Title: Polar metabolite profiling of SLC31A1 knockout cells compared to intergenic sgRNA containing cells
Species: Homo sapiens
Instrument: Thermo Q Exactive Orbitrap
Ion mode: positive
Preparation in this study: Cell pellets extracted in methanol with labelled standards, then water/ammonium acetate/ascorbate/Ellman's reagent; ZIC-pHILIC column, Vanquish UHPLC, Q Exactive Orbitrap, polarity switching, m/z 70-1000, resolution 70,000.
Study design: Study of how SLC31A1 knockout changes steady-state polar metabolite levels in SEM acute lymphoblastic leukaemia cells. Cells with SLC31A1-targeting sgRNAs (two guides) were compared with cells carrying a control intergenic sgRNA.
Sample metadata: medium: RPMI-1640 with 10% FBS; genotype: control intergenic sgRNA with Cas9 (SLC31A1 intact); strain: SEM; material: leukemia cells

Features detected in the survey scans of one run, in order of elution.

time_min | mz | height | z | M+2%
10.91 | 263.087 | 8.2e5 | - | -
10.91 | 396.113 | 7.4e5 | - | -
10.91 | 378.102 | 7.1e5 | - | -
10.91 | 317.097 | 2.9e5 | - | -
10.91 | 279.082 | 2.6e5 | - | -
10.91 | 261.022 | 2.6e5 | - | -
10.93 | 302.087 | 1.3e6 | - | -
10.93 | 705.795 | 8.7e5 | - | -
10.95 | 617.696 | 7.8e5 | - | -
10.95 | 823.594 | 5.5e5 | - | -
10.95 | 438.124 | 4.8e5 | - | -
10.95 | 706.654 | 4.4e5 | - | -
10.95 | 238.056 | 4.0e5 | - | -
10.95 | 303.082 | 3.9e5 | - | -
10.97 | 618.072 | 2.3e6 | - | -
10.97 | 570.998 | 1.6e6 | 1 | 18
10.97 | 318.093 | 1.1e6 | - | -
10.97 | 222.061 | 9.4e5 | - | -
10.97 | 710.034 | 3.4e5 | - | -
10.97 | 431.129 | 2.7e5 | - | -
10.97 | 260.197 | 2.6e5 | - | -
10.99 | 342.082 | 5.8e5 | - | -
10.99 | 823.427 | 4.0e5 | - | -
10.99 | 347.108 | 3.3e5 | - | -
10.99 | 324.071 | 2.4e5 | - | -
11.01 | 366.102 | 1.0e6 | - | -
11.01 | 192.050 | 6.0e5 | - | -
11.01 | 351.102 | 4.9e5 | - | -
11.01 | 363.103 | 3.9e5 | - | -
11.01 | 824.095 | 3.5e5 | - | -
11.03 | 412.108 | 9.5e5 | - | -
11.03 | 173.044 | 7.8e5 | - | -
11.03 | 212.087 | 4.5e5 | - | -
11.03 | 567.969 | 3.8e5 | - | -
11.03 | 312.128 | 2.4e5 | - | -
11.05 | 265.103 | 1.6e6 | 1 | -
11.05 | 188.176 | 1.4e6 | 1 | -
11.05 | 201.039 | 1.4e6 | - | -
11.05 | 348.070 | 7.4e5 | - | -
11.05 | 428.036 | 6.4e5 | - | -
11.05 | 314.088 | 5.3e5 | - | -
11.05 | 212.106 | 4.3e5 | - | -
11.05 | 377.071 | 3.6e5 | - | -
11.05 | 170.081 | 2.7e5 | - | -
11.05 | 137.065 | 2.2e5 | - | -
11.06 | 261.072 | 2.3e6 | - | -
11.06 | 618.573 | 5.1e5 | - | -
11.06 | 212.085 | 4.6e5 | - | -
11.06 | 417.063 | 3.0e5 | - | -
11.08 | 167.034 | 5.9e5 | - | -
11.08 | 337.124 | 3.7e5 | - | -
11.08 | 152.034 | 2.3e5 | - | -
11.10 | 337.171 | 1.3e6 | - | -
11.10 | 203.055 | 7.1e5 | - | -
11.10 | 259.045 | 4.0e5 | - | -
11.10 | 113.023 | 3.5e5 | - | -
11.10 | 137.023 | 2.9e5 | - | -
11.10 | 320.060 | 2.6e5 | - | -
11.10 | 444.113 | 2.4e5 | - | -
11.10 | 273.060 | 2.4e5 | - | -
11.12 | 277.055 | 2.0e6 | 1 | -
11.12 | 247.093 | 1.5e6 | - | -
11.12 | 231.050 | 1.3e6 | - | -
11.12 | 185.044 | 1.1e6 | - | -
11.12 | 214.035 | 9.0e5 | - | -
11.12 | 155.034 | 8.2e5 | - | -
11.12 | 213.039 | 8.2e5 | - | -
11.12 | 351.032 | 7.3e5 | - | -
11.12 | 381.113 | 4.4e5 | - | -
11.12 | 265.055 | 4.4e5 | - | -
11.12 | 241.032 | 4.3e5 | - | -
11.12 | 737.993 | 3.7e5 | - | -
11.12 | 317.048 | 3.1e5 | - | -
11.12 | 183.029 | 2.9e5 | - | -
11.12 | 460.108 | 2.8e5 | - | -
11.12 | 262.075 | 2.5e5 | - | -
11.14 | 282.082 | 1.6e6 | 1 | -
11.14 | 295.066 | 1.5e6 | - | -
11.14 | 406.097 | 5.3e5 | - | -
11.14 | 125.023 | 3.6e5 | - | -
11.14 | 175.071 | 3.3e5 | - | -
11.14 | 195.029 | 3.1e5 | - | -
11.14 | 384.092 | 2.5e5 | - | -
11.14 | 271.043 | 2.2e5 | - | -
11.14 | 326.087 | 2.2e5 | - | -
11.16 | 274.055 | 1.9e6 | 1 | -
11.16 | 160.060 | 1.6e6 | - | -
11.16 | 312.092 | 1.3e6 | - | -
11.16 | 171.040 | 1.3e6 | - | -
11.16 | 305.048 | 8.9e5 | - | -
11.16 | 416.081 | 3.6e5 | - | -
11.16 | 153.029 | 3.1e5 | - | -
11.16 | 220.045 | 2.9e5 | - | -
11.16 | 433.108 | 2.6e5 | - | -
11.16 | 297.071 | 2.5e5 | - | -
11.16 | 462.124 | 2.4e5 | - | -
11.18 | 405.009 | 1.7e6 | 1 | -
11.18 | 584.088 | 8.5e5 | - | -
11.18 | 360.092 | 6.4e5 | - | -
11.18 | 300.092 | 4.3e5 | - | -
